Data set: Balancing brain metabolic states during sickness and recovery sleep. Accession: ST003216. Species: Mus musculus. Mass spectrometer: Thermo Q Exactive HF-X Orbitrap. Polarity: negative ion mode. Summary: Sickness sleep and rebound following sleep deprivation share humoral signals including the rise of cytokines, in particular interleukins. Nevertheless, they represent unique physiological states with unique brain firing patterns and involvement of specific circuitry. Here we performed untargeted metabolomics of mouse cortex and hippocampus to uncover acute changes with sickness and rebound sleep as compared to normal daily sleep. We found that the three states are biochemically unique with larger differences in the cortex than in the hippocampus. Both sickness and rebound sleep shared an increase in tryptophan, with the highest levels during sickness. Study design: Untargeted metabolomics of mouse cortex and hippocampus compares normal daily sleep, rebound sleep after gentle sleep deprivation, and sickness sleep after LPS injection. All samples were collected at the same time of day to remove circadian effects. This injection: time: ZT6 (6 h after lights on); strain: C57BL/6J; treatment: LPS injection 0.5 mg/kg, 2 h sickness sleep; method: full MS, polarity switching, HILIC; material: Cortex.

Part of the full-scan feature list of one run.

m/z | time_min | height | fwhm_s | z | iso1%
129.092 | 14.82 | 2.3e6 | 16 | - | -
73.029 | 14.82 | 1.8e6 | 18 | - | -
174.962 | 14.82 | 6.6e5 | 18 | - | -
156.962 | 14.82 | 4.3e5 | 13 | - | -
174.943 | 14.82 | 3.5e5 | 13 | - | -
93.034 | 14.89 | 3.7e6 | 12 | - | -
128.035 | 14.89 | 3.0e6 | 6 | - | -
219.175 | 14.89 | 2.9e6 | 8 | - | -
91.022 | 14.91 | 4.3e6 | 9 | - | -
174.952 | 14.91 | 1.3e6 | 17 | - | -
84.009 | 14.93 | 1.5e6 | 9 | - | -
174.952 | 14.93 | 1.3e6 | 10 | - | -
156.961 | 14.93 | 3.8e5 | 6 | - | -
174.944 | 14.93 | 2.7e5 | 16 | - | -
128.035 | 14.95 | 3.2e6 | 6 | - | -
174.964 | 14.95 | 3.0e5 | 18 | - | -
87.045 | 14.99 | 2.9e6 | 6 | - | -
156.943 | 15.02 | 4.0e5 | 45 | - | -
156.962 | 15.04 | 3.7e5 | 12 | - | -
128.035 | 15.06 | 3.2e6 | 6 | - | -
121.029 | 15.08 | 3.9e6 | 10 | - | -
138.020 | 15.08 | 3.7e6 | 17 | - | -
129.092 | 15.08 | 2.3e6 | 11 | - | -
392.877 | 15.08 | 1.5e6 | 206 | - | -
73.029 | 15.10 | 1.9e6 | 12 | - | -
112.052 | 15.10 | 9.9e5 | 20 | - | -
626.840 | 15.10 | 3.4e5 | 10 | - | -
94.038 | 15.10 | 2.7e5 | 47 | - | -
96.969 | 15.12 | 1.8e6 | 24 | - | -
84.009 | 15.12 | 1.7e6 | 11 | 1 | 5
143.108 | 15.14 | 3.0e6 | 4 | - | -
196.938 | 15.16 | 1.4e6 | 75 | - | -
174.975 | 15.16 | 1.2e6 | 13 | - | -
350.908 | 15.16 | 4.3e5 | 39 | - | -
219.175 | 15.17 | 2.9e6 | 14 | - | -
176.961 | 15.17 | 2.0e6 | 13 | - | -
174.939 | 15.17 | 7.0e5 | 6 | - | -
156.963 | 15.19 | 3.5e5 | 9 | - | -
156.930 | 15.21 | 3.7e5 | 6 | - | -
128.035 | 15.23 | 3.2e6 | 13 | - | -
87.045 | 15.23 | 3.1e6 | 18 | - | -
158.925 | 15.23 | 4.8e5 | 59 | - | -
91.022 | 15.25 | 4.5e6 | 10 | - | -
129.092 | 15.25 | 2.2e6 | 9 | - | -
166.994 | 15.25 | 1.5e6 | 8 | - | -
174.952 | 15.25 | 1.4e6 | 18 | - | -
121.029 | 15.27 | 3.8e6 | 9 | - | -
93.001 | 15.29 | 7.2e5 | 57 | - | -
174.936 | 15.29 | 3.9e5 | 6 | - | -
156.949 | 15.29 | 3.8e5 | 22 | - | -
219.175 | 15.32 | 3.1e6 | 15 | - | -
138.020 | 15.34 | 3.7e6 | 15 | - | -
84.009 | 15.34 | 1.7e6 | 17 | - | -
174.974 | 15.34 | 7.9e5 | 7 | - | -
156.929 | 15.34 | 3.2e5 | 10 | - | -
73.029 | 15.36 | 1.8e6 | 7 | - | -
101.061 | 15.38 | 4.3e6 | 18 | - | -
78.959 | 15.38 | 4.3e6 | 15 | - | -
143.108 | 15.38 | 3.2e6 | 12 | - | -
87.045 | 15.38 | 3.1e6 | 8 | - | -
128.035 | 15.38 | 3.1e6 | 10 | - | -
96.970 | 15.38 | 1.8e6 | 20 | - | -
166.994 | 15.38 | 1.5e6 | 13 | - | -
112.051 | 15.38 | 8.9e5 | 4 | - | -
156.950 | 15.38 | 3.9e5 | 30 | - | -
94.990 | 15.40 | 3.1e6 | 18 | - | -
93.034 | 15.44 | 3.9e6 | 33 | - | -
176.961 | 15.44 | 2.1e6 | 8 | - | -
174.952 | 15.44 | 1.4e6 | 20 | - | -
174.938 | 15.44 | 1.1e6 | 6 | - | -
252.934 | 15.44 | 3.9e5 | 119 | - | -
157.123 | 15.46 | 4.1e6 | 38 | - | -
121.029 | 15.46 | 3.8e6 | 9 | - | -
73.029 | 15.46 | 1.9e6 | 13 | - | -
96.970 | 15.47 | 1.6e6 | 4 | - | -
174.937 | 15.47 | 9.2e5 | 4 | - | -
94.990 | 15.49 | 3.0e6 | 7 | - | -
174.975 | 15.49 | 1.1e6 | 6 | - | -
166.994 | 15.51 | 1.2e6 | 10 | 1 | 5
143.108 | 15.53 | 3.0e6 | 4 | - | -
129.092 | 15.53 | 2.5e6 | 59 | - | -
176.961 | 15.53 | 1.9e6 | 7 | - | -
96.970 | 15.53 | 1.7e6 | 4 | - | -
84.009 | 15.53 | 1.5e6 | 9 | - | -
196.939 | 15.53 | 1.5e6 | 10 | - | -
84.009 | 15.57 | 1.7e6 | 9 | - | -
174.952 | 15.57 | 1.3e6 | 29 | - | -
115.040 | 15.57 | 8.6e5 | 39 | - | -
156.942 | 15.57 | 3.8e5 | 18 | - | -
350.910 | 15.57 | 3.6e5 | 27 | - | -
174.953 | 15.59 | 1.0e6 | 23 | - | -
156.943 | 15.59 | 3.1e5 | 18 | - | -
138.020 | 15.62 | 3.8e6 | 16 | - | -
73.029 | 15.62 | 1.8e6 | 19 | - | -
174.939 | 15.62 | 8.2e5 | 11 | - | -
156.963 | 15.62 | 3.2e5 | 15 | - | -
128.035 | 15.64 | 3.1e6 | 11 | - | -
143.108 | 15.64 | 3.1e6 | 5 | - | -
196.939 | 15.64 | 2.9e6 | 7 | - | -
94.990 | 15.64 | 2.9e6 | 28 | - | -
176.961 | 15.64 | 1.9e6 | 6 | - | -
96.970 | 15.64 | 1.7e6 | 37 | - | -
115.076 | 15.66 | 4.4e6 | 6 | - | -
121.029 | 15.66 | 4.2e6 | 15 | - | -
101.061 | 15.66 | 4.1e6 | 10 | - | -
93.034 | 15.66 | 3.9e6 | 38 | - | -
219.175 | 15.66 | 3.0e6 | 17 | - | -
713.840 | 15.66 | 3.7e5 | 8 | - | -
135.945 | 15.66 | 3.1e5 | 91 | - | -
901.777 | 15.66 | 2.9e5 | 20 | - | -
78.959 | 15.68 | 3.7e6 | 15 | - | -
234.936 | 15.68 | 7.4e5 | 65 | - | -
801.823 | 15.68 | 4.6e5 | 23 | - | -
889.805 | 15.68 | 3.7e5 | 102 | - | -
176.961 | 15.70 | 1.8e6 | 6 | - | -
174.975 | 15.70 | 1.0e6 | 12 | - | -
724.832 | 15.70 | 9.6e5 | 8 | - | -
900.797 | 15.70 | 2.7e5 | 9 | - | -
548.867 | 15.72 | 3.6e6 | 10 | 1 | 4
746.814 | 15.74 | 7.7e5 | 6 | - | -
647.840 | 15.74 | 3.9e5 | 7 | - | -
735.823 | 15.74 | 3.5e5 | 5 | - | -
636.849 | 15.74 | 3.2e5 | 7 | - | -
115.076 | 15.76 | 4.5e6 | 5 | - | -
101.061 | 15.76 | 4.1e6 | 11 | - | -
138.020 | 15.76 | 3.7e6 | 14 | - | -
143.108 | 15.76 | 3.1e6 | 32 | - | -
128.035 | 15.76 | 3.0e6 | 63 | - | -
570.849 | 15.76 | 2.2e6 | 7 | - | -
234.923 | 15.76 | 1.1e6 | 79 | - | -
768.796 | 15.76 | 5.7e5 | 6 | - | -
174.962 | 15.76 | 4.9e5 | 6 | - | -
757.805 | 15.76 | 3.7e5 | 5 | - | -
174.950 | 15.76 | 3.6e5 | 5 | - | -
658.832 | 15.76 | 3.1e5 | 5 | - | -
559.858 | 15.76 | 2.7e5 | 6 | - | -
394.884 | 15.77 | 4.2e6 | 7 | 1 | 2
78.959 | 15.77 | 3.2e6 | 5 | - | -
219.175 | 15.77 | 3.2e6 | 54 | - | -
592.831 | 15.77 | 1.9e6 | 6 | - | -
790.778 | 15.77 | 4.7e5 | 5 | - | -
680.813 | 15.77 | 3.7e5 | 5 | - | -
691.805 | 15.77 | 3.3e5 | 5 | - | -
669.823 | 15.77 | 3.1e5 | 5 | - | -
416.866 | 15.79 | 4.2e6 | 7 | - | -
438.848 | 15.79 | 2.6e6 | 6 | - | -
636.795 | 15.79 | 1.4e6 | 5 | - | -
614.813 | 15.79 | 1.4e6 | 6 | - | -
427.857 | 15.79 | 1.1e6 | 6 | - | -
166.957 | 15.79 | 7.2e5 | 5 | - | -
537.822 | 15.79 | 7.1e5 | 6 | - | -
317.893 | 15.79 | 3.6e5 | 5 | - | -
812.759 | 15.79 | 3.5e5 | 5 | - | -
460.830 | 15.81 | 1.9e6 | 6 | - | -
188.939 | 15.81 | 1.9e6 | 5 | - | -
359.872 | 15.81 | 6.9e5 | 6 | - | -
548.813 | 15.81 | 6.2e5 | 6 | - | -
471.821 | 15.81 | 6.1e5 | 6 | - | -
680.759 | 15.81 | 5.8e5 | 5 | - | -
581.786 | 15.81 | 5.7e5 | 5 | - | -
559.804 | 15.81 | 5.7e5 | 5 | - | -
478.841 | 15.81 | 5.4e5 | 7 | - | -
482.812 | 15.81 | 5.4e5 | 6 | - | -
570.795 | 15.81 | 5.2e5 | 5 | - | -
702.742 | 15.81 | 4.8e5 | 5 | - | -
500.823 | 15.81 | 4.6e5 | 8 | - | -
328.884 | 15.81 | 4.5e5 | 7 | - | -
339.875 | 15.81 | 4.1e5 | 5 | - | -
592.777 | 15.81 | 4.1e5 | 5 | - | -
669.768 | 15.81 | 3.2e5 | 5 | - | -
350.866 | 15.81 | 2.8e5 | 5 | - | -
324.885 | 15.83 | 2.3e6 | 19 | - | -
392.858 | 15.83 | 9.2e5 | 6 | - | -
403.848 | 15.83 | 7.7e5 | 7 | - | -
291.899 | 15.83 | 7.0e5 | 7 | - | -
414.840 | 15.83 | 6.4e5 | 7 | - | -
535.795 | 15.83 | 6.2e5 | 5 | - | -
544.813 | 15.83 | 5.2e5 | 7 | - | -
599.768 | 15.83 | 5.1e5 | 6 | - | -
566.795 | 15.83 | 5.0e5 | 8 | - | -
174.976 | 15.83 | 4.7e5 | 15 | - | -
588.777 | 15.83 | 4.5e5 | 6 | - | -
524.803 | 15.83 | 4.4e5 | 6 | - | -
546.786 | 15.83 | 3.8e5 | 5 | - | -
302.890 | 15.83 | 3.5e5 | 8 | - | -
412.854 | 15.83 | 3.4e5 | 9 | - | -
423.845 | 15.83 | 3.3e5 | 5 | - | -
282.894 | 15.83 | 2.8e5 | 9 | - | -
346.867 | 15.85 | 1.6e6 | 8 | - | -
388.858 | 15.85 | 1.4e6 | 8 | - | -
335.876 | 15.85 | 1.3e6 | 7 | - | -
456.831 | 15.85 | 8.8e5 | 6 | - | -
467.822 | 15.85 | 8.6e5 | 7 | - | -
478.813 | 15.85 | 7.4e5 | 6 | - | -
520.804 | 15.85 | 6.8e5 | 6 | - | -
366.863 | 15.85 | 6.7e5 | 6 | - | -
531.795 | 15.85 | 6.6e5 | 7 | - | -
551.791 | 15.85 | 4.0e5 | 7 | - | -
377.867 | 15.85 | 3.8e5 | 7 | - | -
610.759 | 15.85 | 3.1e5 | 5 | - | -
663.741 | 15.85 | 3.0e5 | 5 | - | -
140.978 | 15.87 | 2.2e6 | 5 | - | -
430.849 | 15.87 | 2.0e6 | 17 | - | -
452.831 | 15.87 | 1.8e6 | 8 | - | -
399.849 | 15.87 | 1.7e6 | 7 | - | -
470.841 | 15.87 | 1.5e6 | 16 | - | -
472.827 | 15.87 | 1.4e6 | 8 | - | -
419.845 | 15.87 | 1.4e6 | 8 | - | -
505.813 | 15.87 | 1.4e6 | 9 | - | -
525.809 | 15.87 | 1.3e6 | 7 | - | -
536.814 | 15.87 | 1.2e6 | 16 | - | -
584.777 | 15.87 | 7.6e5 | 6 | - | -
657.756 | 15.87 | 5.4e5 | 6 | - | -
690.742 | 15.87 | 5.2e5 | 7 | - | -
637.760 | 15.87 | 5.0e5 | 7 | - | -
578.792 | 15.87 | 4.9e5 | 9 | - | -
116.928 | 15.87 | 4.2e5 | 29 | - | -
743.724 | 15.87 | 4.2e5 | 7 | - | -
604.774 | 15.87 | 3.6e5 | 7 | - | -
573.786 | 15.87 | 3.6e5 | 6 | - | -
441.840 | 15.87 | 3.2e5 | 8 | - | -
374.369 | 15.87 | 3.1e5 | 13 | - | -
386.859 | 15.87 | 2.8e5 | 17 | - | -
393.863 | 15.89 | 3.6e6 | 15 | 1 | 5
373.867 | 15.89 | 3.2e6 | 13 | - | -
364.877 | 15.89 | 2.2e6 | 19 | - | -
558.796 | 15.89 | 1.6e6 | 8 | - | -
664.760 | 15.89 | 1.1e6 | 8 | - | -
611.778 | 15.89 | 1.0e6 | 10 | 1 | 13
287.899 | 15.89 | 6.9e5 | 16 | - | -
600.787 | 15.89 | 5.1e5 | 8 | - | -
737.739 | 15.89 | 3.4e5 | 8 | - | -
678.092 | 15.89 | 3.3e5 | 7 | - | -
706.751 | 15.89 | 3.0e5 | 9 | - | -
447.347 | 15.89 | 2.9e5 | 8 | - | -
876.690 | 15.89 | 2.7e5 | 7 | - | -
171.103 | 15.89 | 2.7e5 | 171 | - | -
157.123 | 15.91 | 3.8e6 | 3 | - | -
446.846 | 15.91 | 2.7e6 | 12 | 1 | 6
340.881 | 15.91 | 2.0e6 | 16 | - | -
320.885 | 15.91 | 1.5e6 | 12 | - | -
499.828 | 15.91 | 1.0e6 | 12 | - | -
770.725 | 15.91 | 5.9e5 | 8 | - | -
684.756 | 15.91 | 5.5e5 | 7 | - | -
660.769 | 15.91 | 3.3e5 | 10 | - | -
427.351 | 15.91 | 3.2e5 | 12 | 2 | 52
394.365 | 15.91 | 3.2e5 | 13 | 2 | 61
790.721 | 15.91 | 3.0e5 | 12 | - | -
404.870 | 15.91 | 2.9e5 | 16 | - | -
823.707 | 15.91 | 2.9e5 | 12 | - | -
629.439 | 15.91 | 2.8e5 | 8 | - | -
426.849 | 15.93 | 3.1e6 | 13 | 1 | 5
605.793 | 15.93 | 1.1e6 | 12 | - | -
631.774 | 15.93 | 8.9e5 | 9 | - | -
711.757 | 15.93 | 8.8e5 | 11 | - | -
717.743 | 15.93 | 6.2e5 | 12 | 3 | 74
532.814 | 15.93 | 6.2e5 | 13 | - | -
736.083 | 15.93 | 6.0e5 | 9 | - | -
642.780 | 15.93 | 5.8e5 | 13 | - | -
627.788 | 15.93 | 5.7e5 | 8 | - | -
647.439 | 15.93 | 5.5e5 | 7 | - | -
753.404 | 15.93 | 5.3e5 | 10 | - | -
612.117 | 15.93 | 5.1e5 | 7 | - | -
788.725 | 15.93 | 3.7e5 | 10 | - | -
586.298 | 15.93 | 2.9e5 | 12 | - | -
748.734 | 15.93 | 2.9e5 | 7 | - | -
479.832 | 15.94 | 2.7e6 | 15 | 1 | 8
585.796 | 15.94 | 2.0e6 | 12 | - | -
73.029 | 15.94 | 1.7e6 | 10 | - | -
298.905 | 15.94 | 1.6e6 | 20 | - | -
638.779 | 15.94 | 1.5e6 | 11 | 1 | 10
84.009 | 15.94 | 1.5e6 | 16 | - | -
685.776 | 15.94 | 1.5e6 | 9 | - | -
171.139 | 15.94 | 1.4e6 | 103 | - | -
521.823 | 15.94 | 1.3e6 | 13 | - | -
691.761 | 15.94 | 1.3e6 | 11 | - | -
824.727 | 15.94 | 1.3e6 | 10 | - | -
552.810 | 15.94 | 1.2e6 | 12 | - | -
658.775 | 15.94 | 1.1e6 | 11 | - | -
744.744 | 15.94 | 9.0e5 | 10 | - | -
771.744 | 15.94 | 7.8e5 | 9 | - | -
526.828 | 15.94 | 7.3e5 | 10 | - | -
764.739 | 15.94 | 7.1e5 | 10 | - | -
665.440 | 15.94 | 7.0e5 | 10 | - | -
314.900 | 15.94 | 6.3e5 | 12 | - | -
797.726 | 15.94 | 6.2e5 | 10 | - | -
678.771 | 15.94 | 5.6e5 | 9 | - | -
643.449 | 15.94 | 5.3e5 | 8 | - | -
714.092 | 15.94 | 5.2e5 | 9 | - | -
806.727 | 15.94 | 5.0e5 | 4 | - | -
817.721 | 15.94 | 4.7e5 | 9 | - | -
766.735 | 15.94 | 3.8e5 | 10 | - | -
700.082 | 15.94 | 3.2e5 | 7 | - | -
802.057 | 15.94 | 3.2e5 | 8 | - | -
806.046 | 15.94 | 2.9e5 | 9 | - | -
870.704 | 15.94 | 2.9e5 | 8 | - | -
842.047 | 15.94 | 2.8e5 | 7 | - | -
754.083 | 15.94 | 2.8e5 | 8 | - | -
820.057 | 15.94 | 2.7e5 | 10 | - | -
872.699 | 15.94 | 2.7e5 | 8 | - | -
218.920 | 15.96 | 4.5e6 | 16 | - | -
80.012 | 15.96 | 3.5e6 | 11 | - | -
579.811 | 15.96 | 1.7e6 | 10 | 1 | 11
145.983 | 15.96 | 1.7e6 | 7 | - | -
665.779 | 15.96 | 1.6e6 | 9 | 1 | 16
632.793 | 15.96 | 1.4e6 | 9 | - | -
124.001 | 15.96 | 1.1e6 | 16 | - | -
749.414 | 15.96 | 5.3e5 | 9 | - | -
683.441 | 15.96 | 4.6e5 | 8 | - | -
654.788 | 15.96 | 4.0e5 | 10 | - | -
162.963 | 15.96 | 3.6e5 | 12 | - | -
767.415 | 15.96 | 3.4e5 | 7 | - | -
732.093 | 15.96 | 3.2e5 | 7 | - | -
146.980 | 15.96 | 3.1e5 | 16 | - | -
666.281 | 15.96 | 3.1e5 | 10 | 2 | 82
84.991 | 15.96 | 2.7e5 | 15 | - | -
280.921 | 15.98 | 9.9e5 | 22 | - | -
401.369 | 15.98 | 5.9e5 | 12 | - | -
484.850 | 15.98 | 5.8e5 | 11 | - | -
784.736 | 15.98 | 3.5e5 | 8 | - | -
468.841 | 15.98 | 2.8e5 | 12 | - | -
206.950 | 16.00 | 4.2e6 | 12 | 1 | 3
236.931 | 16.00 | 3.1e6 | 22 | - | -
612.797 | 16.00 | 3.1e6 | 10 | 1 | 10
506.832 | 16.00 | 2.7e6 | 11 | 1 | 6
272.922 | 16.00 | 2.1e6 | 11 | - | -
312.914 | 16.00 | 1.9e6 | 11 | - | -
718.762 | 16.00 | 1.7e6 | 9 | - | -
559.814 | 16.00 | 1.4e6 | 11 | 1 | 13
738.758 | 16.00 | 9.8e5 | 10 | - | -
453.850 | 16.00 | 9.0e5 | 10 | - | -
348.387 | 16.00 | 6.9e5 | 11 | 2 | 56
368.384 | 16.00 | 6.6e5 | 11 | 2 | 42
700.762 | 16.00 | 6.6e5 | 10 | - | -
930.691 | 16.00 | 5.1e5 | 9 | - | -
630.118 | 16.00 | 4.8e5 | 9 | - | -
356.904 | 16.00 | 4.7e5 | 10 | - | -
234.917 | 16.00 | 4.5e5 | 17 | - | -
791.740 | 16.00 | 4.4e5 | 9 | - | -
295.405 | 16.00 | 3.5e5 | 9 | - | -
190.955 | 16.00 | 3.1e5 | 13 | - | -
844.722 | 16.00 | 3.1e5 | 9 | - | -
776.730 | 16.00 | 2.9e5 | 7 | - | -
94.990 | 16.02 | 2.3e6 | 10 | - | -
546.825 | 16.02 | 1.0e6 | 12 | - | -
202.953 | 16.02 | 8.4e5 | 10 | - | -
342.895 | 16.02 | 4.9e5 | 20 | - | -
302.903 | 16.02 | 4.1e5 | 20 | - | -
246.942 | 16.02 | 3.2e5 | 10 | - | -
771.404 | 16.02 | 3.2e5 | 10 | - | -
250.940 | 16.02 | 2.8e5 | 12 | - | -
100.994 | 16.04 | 3.4e5 | 7 | - | -
567.802 | 16.04 | 3.1e5 | 7 | - | -
138.941 | 16.06 | 2.9e6 | 4 | - | -
160.949 | 16.06 | 2.6e6 | 4 | - | -
587.798 | 16.06 | 4.5e5 | 9 | - | -
673.766 | 16.06 | 4.5e5 | 8 | - | -
560.797 | 16.06 | 4.4e5 | 4 | - | -
100.988 | 16.06 | 4.1e5 | 9 | - | -
693.762 | 16.06 | 3.6e5 | 9 | - | -
646.766 | 16.06 | 3.6e5 | 7 | 1 | 36
726.748 | 16.06 | 3.4e5 | 8 | - | -
640.780 | 16.06 | 3.4e5 | 7 | - | -
746.745 | 16.06 | 2.9e5 | 6 | - | -
533.796 | 16.06 | 2.7e5 | 4 | - | -
408.855 | 16.07 | 1.5e6 | 6 | - | -
355.873 | 16.07 | 1.4e6 | 8 | - | -
89.024 | 16.07 | 1.1e6 | 68 | - | -
375.869 | 16.07 | 9.7e5 | 7 | - | -
487.818 | 16.07 | 7.5e5 | 7 | - | -
434.836 | 16.07 | 7.5e5 | 7 | - | -
454.833 | 16.07 | 7.4e5 | 7 | - | -
620.784 | 16.07 | 6.0e5 | 7 | - | -
593.783 | 16.07 | 5.4e5 | 7 | - | -
666.762 | 16.07 | 4.2e5 | 4 | - | -
613.779 | 16.07 | 4.0e5 | 4 | - | -
562.799 | 16.07 | 3.8e5 | 6 | - | -
699.748 | 16.07 | 3.4e5 | 7 | - | -
681.753 | 16.07 | 3.4e5 | 4 | - | -
529.810 | 16.07 | 3.1e5 | 8 | - | -
840.700 | 16.07 | 3.1e5 | 4 | - | -
507.815 | 16.07 | 2.7e5 | 6 | - | -
350.870 | 16.09 | 3.4e6 | 7 | - | -
416.842 | 16.09 | 3.3e6 | 7 | - | -
112.052 | 16.09 | 1.1e6 | 45 | - | -
456.834 | 16.09 | 1.1e6 | 7 | - | -
401.850 | 16.09 | 9.0e5 | 7 | - | -
522.806 | 16.09 | 7.2e5 | 6 | - | -
381.854 | 16.09 | 6.3e5 | 6 | - | -
628.771 | 16.09 | 5.6e5 | 6 | - | -
383.856 | 16.09 | 4.6e5 | 4 | - | -
486.816 | 16.09 | 4.2e5 | 6 | - | -
574.769 | 16.09 | 3.7e5 | 6 | - | -
552.788 | 16.09 | 3.6e5 | 4 | - | -
310.878 | 16.11 | 4.4e6 | 7 | 1 | 4
472.808 | 16.11 | 7.2e5 | 6 | - | -
363.860 | 16.11 | 7.1e5 | 5 | - | -
380.851 | 16.11 | 6.9e5 | 6 | - | -
340.859 | 16.11 | 6.2e5 | 7 | - | -
462.820 | 16.11 | 5.7e5 | 4 | - | -
